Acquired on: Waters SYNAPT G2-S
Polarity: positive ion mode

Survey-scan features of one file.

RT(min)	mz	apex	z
12.01	818.401	2.0e2	-
12.01	144.979	1.6e2	-
12.05	357.241	2.5e2	-
12.05	243.881	2.3e2	-
12.05	171.144	1.8e2	-
12.05	133.080	1.5e2	-
12.10	182.960	3.2e2	-
12.10	188.090	3.0e2	-
12.10	273.167	2.2e2	-
12.10	189.110	2.1e2	-
12.10	312.329	1.4e2	-
12.12	228.267	4.3e2	-
12.12	181.104	3.4e2	-
12.12	177.160	3.0e2	-
12.12	162.096	2.7e2	-
12.12	204.122	2.6e2	-
12.12	508.400	2.5e2	-
12.14	109.096	4.1e2	-
12.14	135.075	3.2e2	-
12.14	179.176	2.9e2	-
12.14	113.053	2.6e2	-
12.14	337.257	1.6e2	-
12.16	93.027	2.9e2	-
12.16	235.204	2.4e2	-
12.16	284.239	2.1e2	-
12.16	357.173	2.0e2	-
12.16	171.115	1.8e2	-
12.16	271.207	1.5e2	-
12.16	156.107	1.5e2	-
12.16	579.359	1.5e2	-
12.16	415.264	1.4e2	-
12.18	139.092	2.2e2	-
12.18	233.075	1.4e2	-
12.21	174.145	2.4e2	-
12.21	102.948	2.2e2	-
12.21	207.172	1.8e2	-
12.21	350.256	1.8e2	-
12.21	166.092	1.8e2	-
12.21	179.060	1.4e2	-
12.23	554.494	3.7e2	-
12.23	435.209	3.0e2	-
12.23	193.141	2.9e2	-
12.23	243.172	1.8e2	-
12.23	153.123	1.7e2	-
12.23	100.503	1.6e2	-
12.23	705.539	1.5e2	-
12.23	151.104	1.2e2	-
12.25	219.134	3.6e2	-
12.25	441.307	3.4e2	-
12.25	430.305	3.1e2	-
12.25	623.474	2.4e2	-
12.25	598.523	2.3e2	-
12.25	476.179	1.9e2	-
12.25	164.076	1.9e2	-
12.25	179.104	1.7e2	-
12.25	72.073	1.6e2	-
12.26	243.884	3.4e2	-
12.26	194.114	2.3e2	-
12.26	370.223	2.3e2	-
12.26	200.144	2.3e2	-
12.26	205.192	2.1e2	-
12.30	147.112	2.8e2	-
12.30	68.042	2.5e2	-
12.30	113.101	2.3e2	-
12.30	230.246	1.2e2	-
12.31	228.230	3.2e2	-
12.31	575.117	2.3e2	-
12.31	593.463	2.2e2	-
12.31	507.207	1.7e2	-
12.31	708.589	1.7e2	-
12.32	685.500	3.5e2	-
12.32	747.551	3.1e2	-
12.32	121.095	2.5e2	-
12.32	119.079	2.2e2	-
12.32	139.118	2.1e2	-
12.32	163.143	1.7e2	-
12.32	151.054	1.5e2	-
12.32	441.328	1.4e2	-
12.32	706.540	1.3e2	-
12.34	723.459	4.1e2	-
12.34	277.215	3.3e2	-
12.34	237.182	2.8e2	-
12.34	329.210	1.4e2	-
12.36	378.267	4.5e2	-
12.36	609.327	4.3e2	-
12.36	394.242	3.9e2	-
12.36	663.454	3.9e2	-
12.36	322.185	2.3e2	-
12.36	245.224	1.8e2	-
12.39	818.397	3.8e2	-
12.39	854.630	3.4e2	-
12.39	132.050	2.8e2	-
12.39	165.069	2.7e2	-
12.39	641.468	2.2e2	-
12.39	138.061	2.2e2	-
12.39	108.050	2.0e2	-
12.39	293.213	1.9e2	-
12.39	147.061	1.5e2	-
12.39	193.158	1.4e2	-
12.42	553.410	4.5e2	-
12.42	241.216	2.5e2	-
12.42	693.560	2.0e2	-
12.42	365.210	2.0e2	-
12.42	356.302	1.9e2	-
12.42	177.161	1.6e2	-
12.42	305.249	1.6e2	-
12.42	752.615	1.5e2	-
12.44	369.130	4.5e2	-
12.44	91.048	3.0e2	-
12.44	719.557	2.8e2	-
12.44	237.220	2.7e2	-
12.44	370.316	1.6e2	-
12.47	216.124	3.5e2	-
12.47	691.522	3.0e2	-
12.47	123.111	2.8e2	-
12.47	579.442	2.6e2	-
12.47	206.100	2.5e2	-
12.47	163.070	2.0e2	-
12.47	309.187	1.3e2	-
12.49	265.253	3.8e2	-
12.49	183.110	2.4e2	-
12.49	415.258	2.4e2	-
12.49	469.364	1.9e2	-
12.53	171.145	4.3e2	-
12.53	617.406	4.3e2	-
12.53	427.288	4.1e2	-
12.53	173.129	3.8e2	-
12.53	191.102	2.0e2	-
12.53	123.086	4.0e2	-
12.53	173.077	3.6e2	-
12.53	281.247	3.3e2	-
12.53	790.588	2.1e2	-
12.53	154.093	2.1e2	-
12.53	230.138	1.8e2	-
12.53	215.887	1.4e2	-
12.54	549.435	3.6e2	-
12.54	655.406	3.4e2	-
12.54	577.224	3.0e2	-
12.54	371.187	2.4e2	-
12.54	90.500	2.2e2	-
12.54	271.097	1.5e2	-
12.55	573.422	2.9e2	-
12.55	522.613	2.9e2	-
12.55	156.128	2.7e2	-
12.55	611.375	2.6e2	-
12.55	72.074	2.1e2	-
12.55	597.255	1.9e2	-
12.55	561.247	1.8e2	-
12.55	140.990	1.8e2	-
12.56	225.219	3.5e2	-
12.56	399.253	3.5e2	-
12.56	133.081	3.1e2	-
12.56	284.294	2.7e2	-
12.56	191.176	2.6e2	-
12.56	197.125	2.2e2	-
12.56	551.346	2.0e2	-
12.57	269.248	3.8e2	-
12.57	576.131	2.9e2	-
12.57	507.347	2.8e2	-
12.57	327.235	2.7e2	-
12.57	222.168	2.2e2	-
12.57	164.088	2.1e2	-
12.58	551.367	3.7e2	2
12.58	576.121	3.4e2	-
12.58	349.300	2.7e2	-
12.58	194.114	2.6e2	-
12.58	81.063	2.4e2	-
12.58	932.806	2.1e2	-
12.58	377.173	1.5e2	-
12.60	271.284	4.0e2	-
12.60	301.077	4.0e2	-
12.60	441.311	3.8e2	-
12.60	295.204	3.6e2	-
12.60	503.388	3.4e2	-
12.60	523.322	3.4e2	-
12.60	329.214	3.3e2	-
12.60	105.064	3.1e2	-
12.60	115.048	2.9e2	-
12.60	371.229	2.6e2	-
12.60	219.208	2.4e2	-
12.60	573.371	2.0e2	-
12.60	396.215	2.0e2	-
12.60	137.127	1.9e2	-
12.60	180.108	1.9e2	-
12.60	402.365	1.8e2	-
12.60	194.101	1.7e2	-
12.60	143.975	1.5e2	-
12.61	451.187	3.0e2	-
12.61	132.050	1.6e2	-
12.63	215.123	4.1e2	-
12.63	397.302	4.0e2	-
12.63	347.204	3.9e2	-
12.63	729.519	3.7e2	-
12.63	199.145	3.3e2	-
12.63	350.257	1.5e2	-
12.64	273.222	4.5e2	-
12.64	154.112	4.1e2	-
12.64	283.078	3.9e2	-
12.64	639.631	3.9e2	-
12.64	121.057	3.7e2	-
12.64	818.396	3.3e2	-
12.64	214.250	3.2e2	-
12.64	551.450	2.7e2	-
12.64	169.102	2.2e2	-
12.64	159.111	1.7e2	-
12.65	338.345	4.1e2	-
12.65	220.153	2.9e2	-
12.65	279.233	2.8e2	-
12.65	177.123	2.8e2	-
12.65	241.066	2.0e2	-
12.66	484.267	3.5e2	-
12.66	948.786	2.5e2	-
12.66	529.349	2.2e2	-
12.66	113.053	2.1e2	-
12.66	848.552	1.9e2	-
12.67	571.444	4.2e2	-
12.67	908.596	4.0e2	1
12.67	785.313	2.5e2	-
12.67	263.237	2.1e2	-
12.68	271.153	4.0e2	-
12.68	354.289	3.3e2	-
12.68	209.152	3.1e2	-
12.68	952.635	3.0e2	-
12.68	365.211	2.7e2	-
12.68	363.256	2.4e2	-
12.68	722.528	2.4e2	-
12.68	156.109	2.0e2	-
12.71	506.200	4.0e2	-
12.71	947.776	3.7e2	-
12.71	209.187	2.6e2	-
12.71	429.250	2.2e2	-
12.71	211.142	2.0e2	-
12.71	156.129	2.0e2	-
12.74	273.166	4.2e2	-
12.74	183.110	3.3e2	-
12.74	614.508	3.2e2	-
12.74	203.124	3.1e2	-
12.74	218.137	2.9e2	-
12.74	72.074	2.0e2	-
12.74	181.119	2.0e2	-
12.74	141.108	1.9e2	-
12.74	108.073	1.7e2	-
12.75	325.182	3.7e2	-
12.75	537.500	3.4e2	-
12.75	230.139	3.1e2	-
12.75	249.183	2.6e2	-
12.75	399.335	2.3e2	-
12.78	284.239	3.6e2	-
12.78	593.365	3.4e2	-
12.78	703.527	2.5e2	-
12.78	128.076	2.5e2	-
12.78	193.120	1.9e2	-
12.78	760.601	1.8e2	-
12.81	283.264	4.1e2	-
12.81	598.105	2.3e2	-
12.81	467.242	2.3e2	-
12.81	281.102	2.2e2	-
12.81	507.209	1.7e2	-
12.81	718.535	1.5e2	-
12.84	90.500	4.6e2	-
12.84	225.110	4.4e2	-
12.84	412.294	4.4e2	-
12.84	218.152	3.6e2	-
12.84	551.348	3.6e2	-
12.84	203.102	3.0e2	-
12.84	243.883	2.9e2	-
12.84	706.541	2.7e2	-
12.84	312.329	2.7e2	-
12.84	704.578	2.0e2	-
12.84	91.047	1.6e2	-
12.87	479.287	4.4e2	-
12.87	152.076	4.3e2	-
12.87	221.150	4.0e2	-
12.87	72.930	3.7e2	-
12.87	338.347	3.2e2	-
12.87	733.582	3.2e2	-
12.87	146.975	3.1e2	-
12.87	610.207	2.9e2	-
12.87	208.116	2.9e2	-
12.87	607.412	2.6e2	-
12.87	322.182	2.6e2	-
12.87	435.206	2.5e2	-
12.87	114.085	2.0e2	-
12.90	229.139	3.7e2	-
12.90	214.249	3.6e2	-
12.90	137.085	3.2e2	-
12.90	399.257	3.1e2	-
12.90	677.501	3.1e2	-
12.90	717.586	2.6e2	-
12.90	692.524	2.4e2	-
12.90	127.080	1.7e2	-
12.90	127.093	1.5e2	-
12.96	168.108	3.9e2	-
12.96	427.290	2.8e2	-
12.96	164.077	2.7e2	-
12.96	145.949	2.7e2	-
12.96	421.241	2.4e2	-
12.99	142.092	4.3e2	-
12.99	146.066	4.1e2	-
12.99	441.330	4.1e2	-
12.99	100.503	3.9e2	-
12.99	176.101	3.4e2	-
12.99	205.104	3.1e2	-
12.99	197.124	2.3e2	-
12.99	684.608	2.3e2	-
13.02	606.993	4.6e2	-
13.02	761.610	4.4e2	-
13.02	451.183	3.2e2	-
13.02	313.277	3.0e2	-
13.02	785.312	2.6e2	-
13.02	371.262	2.6e2	-
13.06	140.989	4.2e2	-
13.06	137.958	3.4e2	-
13.06	183.108	3.4e2	-
13.06	167.981	2.6e2	-
13.09	91.498	3.8e2	-
13.09	243.135	3.6e2	-
13.09	181.118	3.4e2	-
13.09	425.337	2.9e2	-
13.09	365.211	2.9e2	-
13.09	522.613	2.6e2	-
13.12	128.112	4.6e2	-
13.12	126.954	4.0e2	-
13.12	133.080	3.6e2	-
13.12	283.079	3.2e2	-
13.12	160.082	3.1e2	-
13.12	102.948	3.1e2	-
13.12	703.527	2.9e2	-
13.12	101.958	2.7e2	-
13.12	210.132	2.1e2	-
13.12	565.361	2.1e2	-
13.12	327.202	1.9e2	-
13.18	606.488	4.6e2	-
13.18	132.049	4.1e2	-
13.18	733.578	3.5e2	-
13.18	295.204	3.4e2	-
13.18	761.600	3.2e2	-
13.18	257.150	3.1e2	-
13.18	350.261	2.9e2	-
13.18	153.072	1.9e2	-
13.18	234.134	1.6e2	-
13.18	232.118	1.5e2	-
13.21	179.088	4.1e2	-
13.21	183.119	3.3e2	-
13.21	111.049	2.5e2	-
13.21	201.109	2.5e2	-
13.21	526.446	2.2e2	-
13.21	355.073	1.7e2	-
13.25	301.078	3.5e2	-
13.25	176.115	3.0e2	-
13.25	78.992	2.9e2	-
13.25	685.521	2.8e2	-
13.25	143.976	2.6e2	-
13.25	745.627	2.3e2	-
13.25	152.089	2.1e2	-
13.28	256.128	4.4e2	-
13.28	72.074	4.2e2	-
13.28	435.212	3.5e2	-
13.28	146.975	3.1e2	-
13.28	720.548	3.1e2	-
13.28	162.083	3.1e2	-
13.28	172.129	2.2e2	-
13.28	225.111	2.0e2	-
13.28	607.417	1.8e2	-
13.31	519.351	4.5e2	-
13.31	123.062	4.2e2	-
13.31	402.365	2.8e2	-
13.31	80.043	2.0e2	-
13.34	123.069	4.1e2	-
13.34	706.536	3.5e2	-
13.34	593.366	3.2e2	-
13.34	150.061	3.1e2	-
13.34	701.438	3.0e2	-
13.34	612.527	2.4e2	-
13.34	717.589	2.4e2	-
13.34	199.146	2.4e2	-
13.34	762.604	2.2e2	-
13.40	154.114	4.6e2	-
13.40	139.118	4.3e2	-
13.40	169.103	4.2e2	-
13.40	96.049	3.4e2	-
13.40	233.073	3.1e2	-
13.40	147.074	3.0e2	-
13.40	205.141	2.8e2	-
13.43	195.156	3.6e2	-
13.43	284.296	3.6e2	-
13.43	110.077	3.5e2	-
13.43	731.605	3.5e2	-
13.43	658.500	3.4e2	-
13.43	702.532	2.4e2	-
13.43	368.431	2.3e2	-
13.47	165.072	4.6e2	-
13.47	691.525	3.8e2	-
13.47	176.113	3.8e2	-
13.47	193.124	3.2e2	-
13.47	204.134	2.1e2	-
13.47	194.114	2.1e2	-
13.47	262.181	1.9e2	-
13.47	195.085	1.7e2	-
13.50	125.085	4.6e2	-
